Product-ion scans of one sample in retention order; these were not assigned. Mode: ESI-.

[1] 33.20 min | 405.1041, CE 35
strong (>30%): 345.2135
medium (5-30%): 241.1547 358.9689 361.1978 363.2250 387.1775
weak (<5%): 160.9051 167.1328 171.1369 217.1117 225.0955 242.2130 266.9485 285.2924 299.0690 315.2550 317.2222 388.3185

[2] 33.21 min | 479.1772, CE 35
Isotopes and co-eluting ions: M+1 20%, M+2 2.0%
strong (>30%): 193.0256 235.0805 337.0755 419.1996
medium (5-30%): 148.9875 175.0616 347.0847 355.1469 363.1382 420.1402 433.2516 461.2133
weak (<5%): 173.1622 191.0883 217.0302 293.0646 317.0005 421.1587

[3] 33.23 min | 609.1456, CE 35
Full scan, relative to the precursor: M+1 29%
strong (>30%): 284.0241 285.1507 299.1656 327.0605
medium (5-30%): 200.9840 255.1352 271.1658 283.0163 297.0729 309.1603 339.0780 351.1960 357.2458 483.1216 565.3308 591.2222
weak (<5%): 240.0493 241.2092

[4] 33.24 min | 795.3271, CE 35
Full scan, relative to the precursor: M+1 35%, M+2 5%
strong (>30%): 666.5639 751.2996 777.3852
medium (5-30%): 359.1937 365.4195 423.1937 435.1240 450.7941 501.0656 517.2808 540.3419 608.4632 633.1894 705.3355 729.8071 730.7632 735.3005 748.4797

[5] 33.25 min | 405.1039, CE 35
strong (>30%): 345.1513
medium (5-30%): 241.0588 363.1626 387.2132
weak (<5%): 119.1253 143.0484 162.9687 217.0577 220.9495 225.1356 243.0611 267.1071 283.8804 317.2327 343.3078 359.1967 361.1503

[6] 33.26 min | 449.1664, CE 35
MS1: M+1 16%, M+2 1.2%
strong (>30%): 287.0997 361.2361
medium (5-30%): 199.0897 222.9317 259.0711 317.0198 403.0475 405.0192
weak (<5%): 150.9404 178.8289 221.0665 237.2244 240.8666 251.1291 271.0870 385.2963 401.0581 431.2821

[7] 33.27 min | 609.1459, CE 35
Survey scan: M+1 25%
strong (>30%): 284.0809 285.0390 299.0611 327.1191
medium (5-30%): 201.1007 240.1501 241.1467 255.0833 271.1563 283.1934 297.0977 309.1054 339.0404 351.1050 357.1869 483.1934 565.2707 591.1415

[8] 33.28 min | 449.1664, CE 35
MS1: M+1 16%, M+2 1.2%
strong (>30%): 335.2091 405.1365
medium (5-30%): 289.1280 345.2963 363.1335 432.7016 433.3419
weak (<5%): 155.8471 161.1967 223.2263 271.1068 319.0700 331.2646 357.2627 361.0854 371.2651 391.2028 407.1928

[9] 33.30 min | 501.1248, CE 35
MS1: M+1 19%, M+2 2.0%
strong (>30%): 162.9625
medium (5-30%): 325.0911 337.1227 439.1413 457.1333 483.0910
weak (<5%): 174.9783 355.1074 455.2100 465.1236

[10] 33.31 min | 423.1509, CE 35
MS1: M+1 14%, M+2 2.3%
strong (>30%): 173.0907 175.0106 363.1859 405.2054
medium (5-30%): 131.0535 156.9480 161.0347 178.9734 291.0250 305.2349 325.1396 335.0760 343.3222 361.2253 387.0963
weak (<5%): 129.0704 215.0354 261.2242

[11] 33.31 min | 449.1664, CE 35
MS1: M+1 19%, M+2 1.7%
strong (>30%): 199.0150 287.1702 361.1997
medium (5-30%): 403.2227 405.1658
weak (<5%): 152.9305 181.0292 184.0872 269.3320 313.2632 315.2233 317.2348 327.1282 333.9578 351.2575 359.3262 385.4325 431.2398

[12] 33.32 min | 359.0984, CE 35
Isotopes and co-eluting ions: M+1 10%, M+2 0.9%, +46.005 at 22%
strong (>30%): 197.0143 198.1223
weak (<5%): 182.0294 182.9808 239.9473 328.1199 342.1906

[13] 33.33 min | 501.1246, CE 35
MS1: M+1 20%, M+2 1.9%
strong (>30%): 162.9536
medium (5-30%): 325.1237 337.0803 439.1424 483.1474
weak (<5%): 175.0847 455.1583 456.9051

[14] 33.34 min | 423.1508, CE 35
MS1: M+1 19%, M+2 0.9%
strong (>30%): 363.1385 405.2418
medium (5-30%): 143.0947 149.1366 157.0090 161.0403 173.0572 174.9944 190.9944 215.0179 291.0970 305.2732 325.1997 335.1785 361.3116 387.2712
weak (<5%): 130.8916 362.1808

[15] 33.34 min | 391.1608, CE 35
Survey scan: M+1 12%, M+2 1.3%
strong (>30%): 347.2755
medium (5-30%): 346.6611 375.2426
weak (<5%): 178.9072 231.1783 349.2082

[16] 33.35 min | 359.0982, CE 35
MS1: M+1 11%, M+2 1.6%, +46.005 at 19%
strong (>30%): 197.0892 198.0637
weak (<5%): 182.1305 183.0562 328.0893

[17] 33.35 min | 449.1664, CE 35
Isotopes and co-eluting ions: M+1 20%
strong (>30%): 199.1499 287.0923 361.2430
medium (5-30%): 184.0944 403.1766
weak (<5%): 259.1498 269.2485 293.1299 317.2837 351.3533 385.2068 389.3054 405.2110 431.3333

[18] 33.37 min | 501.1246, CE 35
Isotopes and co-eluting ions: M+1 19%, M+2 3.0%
strong (>30%): 163.0497
medium (5-30%): 325.1548 337.1503 439.2709 483.1449
weak (<5%): 174.9873 354.9434 455.0005 457.1718

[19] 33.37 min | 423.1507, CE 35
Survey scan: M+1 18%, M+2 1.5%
strong (>30%): 363.2848 405.2536
medium (5-30%): 130.9134 143.0327 156.9800 172.9903 174.9896 179.0415 191.0488 215.0163 287.1503 291.2075 305.1932 325.2447 335.0038 347.2664 361.1870 387.2308

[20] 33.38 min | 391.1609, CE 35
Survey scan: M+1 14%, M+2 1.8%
strong (>30%): 347.0800
medium (5-30%): 178.9377 375.2507
weak (<5%): 231.1034 270.7943 345.1646 349.1056

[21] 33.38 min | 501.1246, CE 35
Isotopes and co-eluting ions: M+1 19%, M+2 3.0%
strong (>30%): 163.0068 164.0956
medium (5-30%): 175.0069 325.1557 326.1632 337.0691 338.1658 440.2966 458.2500 484.2447
weak (<5%): 176.0140 225.1400 304.0701 340.0383 411.8977 414.2757 439.4268 473.0614

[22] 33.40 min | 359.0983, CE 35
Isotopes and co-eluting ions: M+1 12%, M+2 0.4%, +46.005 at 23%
strong (>30%): 197.0291
weak (<5%): 182.0765 327.1929

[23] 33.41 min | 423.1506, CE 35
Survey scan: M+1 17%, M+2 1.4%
strong (>30%): 175.0687 363.0798 405.2175
medium (5-30%): 128.9355 130.9405 142.9651 157.0163 173.0132 191.0775 193.0707 214.9875 291.1680 305.1736 335.1800 361.2280 364.1114 387.3408 406.2471

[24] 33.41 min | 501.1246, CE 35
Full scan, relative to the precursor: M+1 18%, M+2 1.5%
strong (>30%): 162.9600 164.0670
medium (5-30%): 325.0247 326.1506 337.0968 338.1799 440.1784 458.1662 484.1894
weak (<5%): 174.9388 176.0232 225.0496 304.0502 332.8714 340.1154 412.0862 439.4492 482.9734

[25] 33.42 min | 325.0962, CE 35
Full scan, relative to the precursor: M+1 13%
strong (>30%): 100.9737 112.9919 145.0015 160.9945 233.1567 307.0376
medium (5-30%): 119.0186 142.9012 159.0353 163.0173 237.1508 279.1607 280.2073 281.2263
weak (<5%): 97.0513 125.0601 239.9710 282.2194

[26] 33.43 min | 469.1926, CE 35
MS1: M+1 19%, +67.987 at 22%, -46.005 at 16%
strong (>30%): 293.2051 337.2870 409.1812 423.2823 451.2639
medium (5-30%): 157.0635 160.9739 175.1063 295.2179 297.1354 306.3637 307.1966 347.1723 349.3586 351.2312 394.1521 433.1744
weak (<5%): 296.0639

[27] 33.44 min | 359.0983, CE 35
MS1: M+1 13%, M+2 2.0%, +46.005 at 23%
strong (>30%): 197.0223
weak (<5%): 182.1233 239.0144 327.2636

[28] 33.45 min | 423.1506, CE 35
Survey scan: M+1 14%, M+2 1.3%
strong (>30%): 174.9194 363.1268 405.2285
medium (5-30%): 130.9960 157.0797 173.0976 178.9692 191.1061 192.9988 215.0069 291.1942 305.2887 335.0948 361.1951 364.2049 387.3105 406.2019
weak (<5%): 143.0060

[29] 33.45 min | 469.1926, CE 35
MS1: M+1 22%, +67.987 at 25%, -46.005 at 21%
strong (>30%): 175.0624 293.2872 337.3168 409.2141 423.2043 433.2043 451.1763
medium (5-30%): 156.9943 161.0659 297.1463 351.1497 353.2176 389.2051 397.1353 407.1238 422.4653 425.1520 450.3244

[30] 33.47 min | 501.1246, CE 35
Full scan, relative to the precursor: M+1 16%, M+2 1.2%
strong (>30%): 162.9755 164.0741
medium (5-30%): 325.1525 326.1280 337.1730 338.1387 440.3434 458.2647 484.2096
weak (<5%): 175.0164 194.2137 220.0691 225.0654 319.3802 340.1437 387.0517 442.2089 466.3639

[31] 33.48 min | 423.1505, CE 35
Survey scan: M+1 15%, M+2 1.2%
strong (>30%): 173.0207 174.9905 363.0830 405.1535
medium (5-30%): 129.1200 156.9587 191.0245 193.0885 305.1730 335.0694 337.1727 361.2013 364.1980 387.2266 406.2835
weak (<5%): 131.0686 143.0715 161.0377

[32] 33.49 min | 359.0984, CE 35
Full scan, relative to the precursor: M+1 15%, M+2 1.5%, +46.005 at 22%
strong (>30%): 197.0695
medium (5-30%): 327.1044
weak (<5%): 181.9993

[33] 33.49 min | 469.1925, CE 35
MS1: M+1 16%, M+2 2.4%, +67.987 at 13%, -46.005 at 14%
strong (>30%): 175.0898 293.1859 337.1966 409.2259 423.2779 451.2727
medium (5-30%): 157.0716 159.0200 160.9008 297.2127 351.3441 363.2401 379.0647 389.2600 407.0988 425.2411 433.2458 450.2530

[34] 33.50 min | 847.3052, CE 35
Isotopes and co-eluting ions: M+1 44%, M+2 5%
strong (>30%): 423.1320
medium (5-30%): 486.2081 506.7871
weak (<5%): 304.9906 331.2182 424.0930 554.2231 625.2769 711.2790 713.0773 786.9888 817.3212 829.3339

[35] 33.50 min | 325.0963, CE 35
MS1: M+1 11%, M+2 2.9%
strong (>30%): 100.9896 112.9858 145.0315 160.9884 233.1237 307.1901
medium (5-30%): 118.9599 125.0581 130.9917 142.9840 159.0211 163.1504 279.2646 281.1384 282.3265 310.2270
weak (<5%): 99.0336 239.2098

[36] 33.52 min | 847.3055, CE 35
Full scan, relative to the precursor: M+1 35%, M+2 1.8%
strong (>30%): 423.2729
medium (5-30%): 669.5029
weak (<5%): 325.2876 339.2591 479.2175 481.0034 505.0204 525.2045 580.7215 653.4583 686.1973 701.6646 741.4417 742.2344 775.1656 828.0154 829.2498 837.4810

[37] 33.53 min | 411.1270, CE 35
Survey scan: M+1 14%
strong (>30%): 279.2252
medium (5-30%): 117.9836 144.1089 160.0296 161.0493 291.2752 293.1300 331.1121 362.2399 392.2670 393.8639
weak (<5%): 235.2663 236.8941 248.0682 264.8852 301.1323 351.2507 361.3249

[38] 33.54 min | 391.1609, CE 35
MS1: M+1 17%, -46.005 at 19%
strong (>30%): 345.1789
medium (5-30%): 211.1803 227.0564 258.9559 283.2123 308.2640 311.0101 323.0229 347.3083 361.0138 373.1826
weak (<5%): 159.0343 160.9031 178.9378 267.1823 333.2076 341.3154 376.2403

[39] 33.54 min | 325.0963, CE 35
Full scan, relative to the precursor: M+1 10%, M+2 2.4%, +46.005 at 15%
strong (>30%): 101.0189 112.9844 145.0192 161.0488 233.1596 307.1619
medium (5-30%): 119.0145 143.0031 158.9903 163.0397 205.0458 279.1673 281.0171 282.3404 310.0722
weak (<5%): 125.0923 128.9262 306.3434

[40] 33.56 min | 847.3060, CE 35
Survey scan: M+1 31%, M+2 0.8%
strong (>30%): 423.3083
medium (5-30%): 803.2258
weak (<5%): 328.3608 462.0330 469.3988 554.2605 563.4853 605.4358 649.9749 675.8458 683.4077 701.2522 728.2427 751.4406 785.2390

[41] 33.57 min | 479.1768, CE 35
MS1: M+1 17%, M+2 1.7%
strong (>30%): 192.9217 235.1217 337.1463 363.2567
medium (5-30%): 174.9919 191.1226 347.1657 419.2262 433.2407 461.1360
weak (<5%): 160.8940 173.0084 179.0923 275.1104 355.1103 389.2588 443.0793 449.3438

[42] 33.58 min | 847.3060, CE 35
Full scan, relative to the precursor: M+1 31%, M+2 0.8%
strong (>30%): 423.2115 424.3118
medium (5-30%): 556.7607 562.2930 605.2141 628.2230 710.0862 719.6042 803.8973 816.8871 818.3405 830.2490
weak (<5%): 380.4012 522.1328 533.9580 668.2090 730.3892 768.1629

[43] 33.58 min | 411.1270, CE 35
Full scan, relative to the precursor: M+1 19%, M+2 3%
strong (>30%): 279.2289
medium (5-30%): 118.0778 143.8869 160.9581 231.0666 232.8767 365.3837 367.2001 375.2418 392.4309
weak (<5%): 131.0305 268.9952 278.1385 294.0958 307.2075 322.1345 323.3134 349.8125

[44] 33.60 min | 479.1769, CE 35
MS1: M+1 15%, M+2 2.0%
strong (>30%): 193.0731 235.1246 337.1414 363.1628
medium (5-30%): 148.9270 157.0061 172.9422 174.9807 191.0522 347.3238 355.1858 419.2347 461.3763
weak (<5%): 161.1409 215.0463 293.1767 317.0877 433.1574

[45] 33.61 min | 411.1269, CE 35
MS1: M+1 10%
strong (>30%): 144.0759 279.2699
medium (5-30%): 118.0980 161.0524 237.0219 249.2991 293.1038 304.9402 349.1843 351.3770 362.2210 365.2304 383.0875 393.2262
weak (<5%): 209.9956 232.2912 274.8243 291.1803

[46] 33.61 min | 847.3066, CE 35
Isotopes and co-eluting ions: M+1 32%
strong (>30%): 423.2830 424.3318
medium (5-30%): 394.2478 436.0006 526.0820 793.7542 796.1595 802.4454 804.1646
weak (<5%): 386.0725 405.4446 406.3431 479.4041 542.4232 603.8887 762.3848 830.1014 831.5818

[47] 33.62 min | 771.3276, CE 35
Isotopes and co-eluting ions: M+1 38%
strong (>30%): 423.3176
medium (5-30%): 273.1918 285.2436 359.1022 437.0977 578.9032 586.2060 587.1521 607.4150 609.2237 651.3625 663.4357 681.2126 709.0237 727.3746 728.3744 735.1423 753.0928

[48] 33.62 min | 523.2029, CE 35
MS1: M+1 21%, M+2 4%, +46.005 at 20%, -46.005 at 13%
strong (>30%): 477.0839
medium (5-30%): 185.1499 285.0159 328.9590 343.3205 347.1479 359.2426 360.9169 463.1171 479.1768 505.2681
weak (<5%): 215.2137 257.1821 315.1066 391.1135 478.4010 480.1846 506.4680

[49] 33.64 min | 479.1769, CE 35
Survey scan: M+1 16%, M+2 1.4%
strong (>30%): 193.0518 235.1006 337.1830 347.2564 363.1870
medium (5-30%): 149.1148 173.0079 175.0257 179.0243 419.1784 433.1924 461.2468
weak (<5%): 157.0966 161.1411 191.1114 217.0690 293.2770 443.1870

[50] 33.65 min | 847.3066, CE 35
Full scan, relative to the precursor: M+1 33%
strong (>30%): 423.3560 424.1985
medium (5-30%): 310.0073 374.1373 570.1273 585.5520 623.9880 672.5933 674.3344 704.5046 719.5253 761.9297 813.1741 830.3457
weak (<5%): 347.9699 522.4551 804.3224 807.3401

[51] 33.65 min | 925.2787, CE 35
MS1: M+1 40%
strong (>30%): 422.9035 479.3517
medium (5-30%): 458.9925 501.3227 553.2081 561.2928 628.5671 700.4670 745.2235 774.8968 787.6235 804.3910 873.0510 881.3535 883.3021 906.8220

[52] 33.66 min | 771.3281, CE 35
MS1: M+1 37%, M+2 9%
strong (>30%): 285.0957 423.1589 538.2275 651.2808 711.2054 727.3306 753.2908
medium (5-30%): 369.2450 371.0198 410.9154 433.1556 573.0977 585.7415 608.9739 619.4371 637.6221 709.0610 747.3867

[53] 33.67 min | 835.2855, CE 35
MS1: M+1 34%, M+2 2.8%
strong (>30%): 423.2328
medium (5-30%): 791.0652 817.1972 820.8411
weak (<5%): 298.8473 386.0784 410.9253 438.2230 475.1074 485.2687 544.3547 555.5676 658.8574 673.5211 743.5477 763.1673 805.5198 815.3059

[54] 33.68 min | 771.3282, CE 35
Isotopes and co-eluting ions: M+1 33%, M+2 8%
strong (>30%): 423.2947 591.3723 609.1937 651.1714 711.2548 727.0401
medium (5-30%): 287.0812 325.0858 357.0065 406.7253 445.7032 489.3849 508.2063 669.1939 673.8040 748.5275 753.0362 753.7575

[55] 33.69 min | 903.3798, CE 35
strong (>30%): 423.1108 477.0656 479.2462 547.4462 655.1265 715.1555 776.2319 859.6010 880.7886 885.4058
medium (5-30%): 282.8633 609.5868 636.5804 755.5330 793.0754

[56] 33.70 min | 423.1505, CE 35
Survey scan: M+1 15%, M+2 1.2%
strong (>30%): 174.9181 364.1941 406.1502
medium (5-30%): 131.0906 156.9375 157.9321 172.9946 174.0056 175.9984 177.1236 297.2123 306.2770 362.1234 363.3394 365.1092 388.2914 389.3248 407.1190

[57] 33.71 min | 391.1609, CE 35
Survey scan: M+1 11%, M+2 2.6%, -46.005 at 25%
strong (>30%): 345.1668 373.0376
medium (5-30%): 179.0315 188.9637 211.1011 226.8613 243.1710 258.9613 315.3777 317.2567 318.2725 331.3023 332.3506 343.1559 361.3670
weak (<5%): 205.9965 222.9179 252.9876

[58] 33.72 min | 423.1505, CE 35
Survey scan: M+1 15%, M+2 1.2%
strong (>30%): 172.9740 174.9682 363.0963 405.2506
medium (5-30%): 130.9868 157.0147 191.1476 215.0030 235.0590 305.2528 361.2255 387.1723
weak (<5%): 128.9122 143.0103 193.1441 287.1892 335.2307 343.3404

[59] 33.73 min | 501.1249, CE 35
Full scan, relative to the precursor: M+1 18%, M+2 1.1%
strong (>30%): 162.9947 339.2310
medium (5-30%): 223.1256 294.1166 325.0789 337.1277 338.2604 357.2131 483.1764
weak (<5%): 174.9328 223.9717 276.2545 295.1844 321.2109 355.1635 385.0374 439.0721 457.2436

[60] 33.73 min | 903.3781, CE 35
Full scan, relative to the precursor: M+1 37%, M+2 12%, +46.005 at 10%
strong (>30%): 477.8474 479.4391 768.8978 799.1567 828.4865
medium (5-30%): 593.1110 771.4562 787.0363 795.8618 825.5497 885.7607

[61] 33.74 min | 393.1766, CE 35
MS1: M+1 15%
strong (>30%): 300.0331 331.3140 345.2290 347.1793 348.2048
medium (5-30%): 179.1290 283.2080 313.1713 330.2285 349.0955 356.9526 375.0169 378.2166
weak (<5%): 187.1329 196.8557 254.2747 266.9993 349.9770

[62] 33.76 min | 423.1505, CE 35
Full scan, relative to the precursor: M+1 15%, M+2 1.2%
strong (>30%): 174.9129 363.2002 405.1349
medium (5-30%): 130.9136 156.9886 173.1247 191.1028 193.0080 215.0211 305.1866 361.3177 377.1992 387.1652
weak (<5%): 129.0459 143.0098 148.9245 158.9914 337.0546

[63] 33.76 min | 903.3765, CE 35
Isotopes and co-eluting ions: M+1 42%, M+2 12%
strong (>30%): 423.2439 479.0693 480.2731 722.9957 727.9586
medium (5-30%): 417.0202 496.4891 593.1938 654.9956 832.3235 859.4890

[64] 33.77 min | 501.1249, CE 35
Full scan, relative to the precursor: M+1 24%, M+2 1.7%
strong (>30%): 163.0685 339.0635
medium (5-30%): 223.1456 337.1089
weak (<5%): 193.0552 222.1022 224.0887 276.2140 294.1517 295.1482 321.2066 325.1034 355.1799 357.0936 385.1674 439.1269 454.2049 483.0910

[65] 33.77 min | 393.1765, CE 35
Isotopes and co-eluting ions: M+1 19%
strong (>30%): 313.1217 331.1956 345.2341 347.1794 348.1423
medium (5-30%): 249.1834 276.8459 283.0154 285.1794 300.0702 330.1302 357.2990 375.3716 378.2871
weak (<5%): 145.0669 231.2547 259.2965 317.3786

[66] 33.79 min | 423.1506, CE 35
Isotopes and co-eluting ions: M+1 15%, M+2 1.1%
strong (>30%): 175.0155 363.0703 405.2663
medium (5-30%): 130.9714 157.0317 173.0709 190.9605 215.0726 291.1211 305.2040 335.0884 337.1665 361.2534 387.2883
weak (<5%): 149.1768 160.9661 178.9134 193.1161

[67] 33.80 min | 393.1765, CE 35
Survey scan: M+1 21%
strong (>30%): 300.1274 313.1728 331.2561 345.2467 347.2006 348.1331 349.1083
medium (5-30%): 179.0583 195.0502 213.1296 227.2651 248.9363 253.1444 282.2630 375.2020 377.9133
weak (<5%): 268.1835 295.1050

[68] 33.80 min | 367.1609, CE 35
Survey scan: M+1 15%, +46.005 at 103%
strong (>30%): 235.1429
medium (5-30%): 161.1074
weak (<5%): 113.0739 159.0427 233.0187 293.1330

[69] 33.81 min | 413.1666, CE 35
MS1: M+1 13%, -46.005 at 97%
strong (>30%): 137.0132 367.3408
medium (5-30%): 188.2032 263.2037 341.9739 353.0668 395.2419
weak (<5%): 121.9561 144.9187 179.2020 191.1596 245.9109 248.2608 284.8651 298.1444 323.1748 368.3005 369.1714

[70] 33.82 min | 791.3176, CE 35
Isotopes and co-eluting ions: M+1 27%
strong (>30%): 423.1663
medium (5-30%): 424.1504 471.1105 477.3580 484.7090 501.3123 505.0215 507.2737 539.3051 570.5762 614.8790 629.3331 657.1754 729.0888 747.4020 759.5377 773.1215 773.8039

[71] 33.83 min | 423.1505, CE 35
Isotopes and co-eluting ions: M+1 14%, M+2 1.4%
strong (>30%): 173.0841 175.0189 363.1425 405.1693 406.2878
medium (5-30%): 130.8717 143.0224 156.9533 176.0626 178.9418 191.0259 193.1090 215.0412 305.2124 337.0467 361.2277 364.1996 387.1346

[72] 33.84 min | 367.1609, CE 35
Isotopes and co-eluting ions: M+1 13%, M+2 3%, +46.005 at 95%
strong (>30%): 235.1619
medium (5-30%): 161.0521
weak (<5%): 113.0541 125.0723 130.9901 142.9810 159.0629 233.0266 293.0678

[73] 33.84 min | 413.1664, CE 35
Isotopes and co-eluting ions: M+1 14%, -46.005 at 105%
strong (>30%): 367.2088
medium (5-30%): 137.0588 322.9728 354.9888 395.2061
weak (<5%): 145.1320 161.1286 163.0730 179.2055 206.0022 215.1472 220.8976 235.1838 298.2925 369.1925 390.8320 395.9031 398.0816

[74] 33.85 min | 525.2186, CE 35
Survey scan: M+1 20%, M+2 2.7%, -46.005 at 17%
strong (>30%): 480.2746
medium (5-30%): 508.2873 509.1879
weak (<5%): 175.0444 184.1485 223.8623 272.1591 300.1634 335.3937 336.2480 373.3617 397.0247 419.9189 425.3162 447.2361 465.2951 466.1746 482.4047

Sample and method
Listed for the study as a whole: Petroselinum crispum, blank sample
Acquired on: LTQ-FT (Thermo Fisher Scientific)
Run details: treatment: greenhouse grown; organism: Petroselinum crispum; tissue: shoot
Dataset: LC-MS analysis of parsley
